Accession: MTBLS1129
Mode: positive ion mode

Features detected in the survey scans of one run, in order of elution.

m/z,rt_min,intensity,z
937.556,4.03,1.8e4,-
708.184,4.03,1.6e4,-
570.930,4.03,1.5e4,-
554.343,4.03,1.5e4,-
573.730,4.03,1.3e4,-
697.906,4.03,1.2e4,-
711.944,4.03,6.4e4,-
572.961,4.03,6.3e4,-
574.154,4.03,5.6e4,-
573.952,4.03,4.7e4,-
577.163,4.03,4.7e4,-
574.353,4.03,4.0e4,-
586.965,4.03,4.0e4,-
711.693,4.03,3.5e4,2
589.954,4.03,3.4e4,-
562.945,4.03,3.2e4,-
721.428,4.03,2.7e4,2
578.158,4.03,2.5e4,-
692.423,4.03,2.0e4,-
570.529,4.03,1.9e4,-
951.897,4.03,1.8e4,3
712.447,4.03,1.8e4,-
563.146,4.03,1.6e4,-
710.166,4.03,1.5e4,-
953.871,4.03,1.4e4,-
719.670,4.03,1.2e4,-
579.134,4.03,1.1e4,-
964.918,4.04,6.2e4,3
718.686,4.04,5.9e4,-
583.160,4.04,5.4e4,-
585.971,4.04,5.2e4,-
582.757,4.04,5.0e4,1
582.368,4.04,4.4e4,-
722.696,4.04,3.7e4,2
575.356,4.04,3.3e4,-
589.758,4.04,2.8e4,-
598.959,4.04,2.7e4,-
571.950,4.04,2.5e4,-
583.359,4.04,2.2e4,-
732.682,4.04,2.2e4,-
588.540,4.04,2.0e4,-
966.570,4.04,1.8e4,3
968.552,4.04,1.6e4,-
713.183,4.04,1.4e4,-
587.937,4.04,1.1e4,-
733.956,4.04,6.4e4,-
591.963,4.04,5.5e4,-
591.562,4.04,5.3e4,1
591.174,4.04,5.1e4,-
734.207,4.04,5.0e4,-
580.556,4.04,4.1e4,-
607.566,4.04,4.0e4,-
575.155,4.04,3.9e4,-
598.758,4.04,3.6e4,-
733.704,4.04,3.2e4,-
571.751,4.04,3.1e4,-
580.756,4.04,3.1e4,-
588.354,4.04,2.8e4,-
607.765,4.04,2.6e4,-
592.166,4.04,2.5e4,-
714.436,4.04,2.4e4,-
734.458,4.04,1.9e4,-
730.195,4.04,1.9e4,-
981.238,4.04,1.6e4,3
703.426,4.04,1.4e4,-
571.550,4.04,1.4e4,-
491.635,4.04,1.3e4,-
733.426,4.04,1.1e4,-
740.700,4.05,6.5e4,-
740.448,4.05,5.2e4,2
604.574,4.05,4.5e4,-
583.960,4.05,4.4e4,-
584.162,4.05,4.0e4,-
589.562,4.05,3.1e4,-
597.147,4.05,3.0e4,-
596.947,4.05,2.6e4,-
743.186,4.05,2.3e4,-
597.347,4.05,2.3e4,-
743.433,4.05,1.8e4,2
741.680,4.05,1.7e4,-
498.976,4.05,1.6e4,-
496.140,4.05,1.4e4,-
987.604,4.05,1.3e4,-
600.771,4.05,6.4e4,-
600.371,4.05,6.0e4,-
751.702,4.05,5.8e4,-
994.269,4.05,5.5e4,3
592.765,4.05,5.1e4,-
599.980,4.05,5.0e4,-
745.214,4.05,4.5e4,-
616.369,4.05,4.4e4,-
589.362,4.05,4.0e4,-
592.966,4.05,3.9e4,-
616.174,4.05,3.3e4,-
600.972,4.05,3.2e4,-
757.209,4.05,3.1e4,-
606.151,4.05,2.7e4,-
752.206,4.05,2.6e4,-
507.147,4.05,2.5e4,-
506.978,4.05,2.2e4,-
606.352,4.05,2.1e4,-
503.477,4.05,2.0e4,-
736.447,4.05,1.9e4,-
498.807,4.05,1.9e4,-
996.252,4.05,1.8e4,-
744.962,4.06,6.4e4,2
608.783,4.06,6.3e4,-
609.573,4.06,6.2e4,-
755.969,4.06,4.9e4,-
598.168,4.06,4.5e4,-
625.176,4.06,4.4e4,-
762.459,4.06,4.3e4,2
514.482,4.06,3.5e4,-
510.818,4.06,3.4e4,-
624.977,4.06,3.2e4,-
506.145,4.06,2.9e4,3
616.756,4.06,2.8e4,-
617.757,4.06,2.6e4,-
609.775,4.06,2.5e4,-
605.748,4.06,2.5e4,-
765.450,4.06,2.2e4,-
512.999,4.06,2.1e4,-
510.158,4.06,2.0e4,-
512.830,4.06,2.0e4,-
765.198,4.06,1.8e4,-
614.178,4.06,6.3e4,-
622.185,4.06,5.9e4,-
601.573,4.06,5.8e4,-
609.175,4.06,5.5e4,1
762.709,4.06,5.4e4,-
513.654,4.06,4.9e4,-
601.773,4.06,4.7e4,-
613.378,4.06,4.3e4,-
513.487,4.06,4.1e4,3
520.168,4.06,4.0e4,-
598.368,4.06,3.8e4,-
633.984,4.06,3.7e4,-
767.229,4.06,3.6e4,-
510.646,4.06,3.1e4,3
618.583,4.06,2.9e4,-
511.650,4.06,2.9e4,-
503.308,4.06,2.8e4,3
755.714,4.06,2.7e4,2
521.327,4.06,2.7e4,-
614.553,4.06,2.6e4,-
776.709,4.06,2.5e4,-
518.985,4.06,2.3e4,-
505.976,4.06,2.2e4,3
618.381,4.07,6.5e4,-
630.990,4.07,5.6e4,-
610.378,4.07,5.5e4,-
520.823,4.07,5.3e4,3
773.719,4.07,5.2e4,-
766.975,4.07,5.0e4,2
518.154,4.07,4.9e4,-
528.989,4.07,4.9e4,-
521.821,4.07,4.7e4,3
606.971,4.07,4.5e4,-
610.575,4.07,4.2e4,-
521.656,4.07,4.1e4,3
517.986,4.07,4.0e4,3
607.172,4.07,3.5e4,-
642.786,4.07,3.4e4,-
623.359,4.07,3.1e4,-
520.003,4.07,3.0e4,3
517.328,4.07,2.6e4,3
776.458,4.07,2.4e4,-
776.203,4.07,1.5e4,-
529.159,4.07,6.5e4,-
619.182,4.07,6.4e4,-
626.783,4.07,6.1e4,1
525.492,4.07,5.5e4,-
784.719,4.07,4.9e4,-
639.795,4.07,4.8e4,-
524.667,4.07,4.8e4,3
619.382,4.07,4.5e4,-
615.975,4.07,4.3e4,-
524.834,4.07,3.9e4,-
527.336,4.07,3.8e4,3
777.980,4.07,3.8e4,-
627.385,4.07,3.4e4,-
526.320,4.07,3.4e4,3
651.591,4.07,3.2e4,-
516.152,4.07,2.1e4,-
525.829,4.07,2.0e4,-
529.818,4.07,1.8e4,-
536.329,4.08,6.0e4,3
635.589,4.08,5.8e4,1
794.987,4.08,5.8e4,2
627.986,4.08,5.8e4,-
628.188,4.08,5.7e4,-
532.174,4.08,5.6e4,-
534.676,4.08,5.2e4,3
525.324,4.08,4.9e4,3
788.989,4.08,4.0e4,2
520.652,4.08,3.8e4,-
789.243,4.08,3.7e4,-
636.193,4.08,3.4e4,-
633.784,4.08,3.3e4,-
530.154,4.08,3.2e4,1
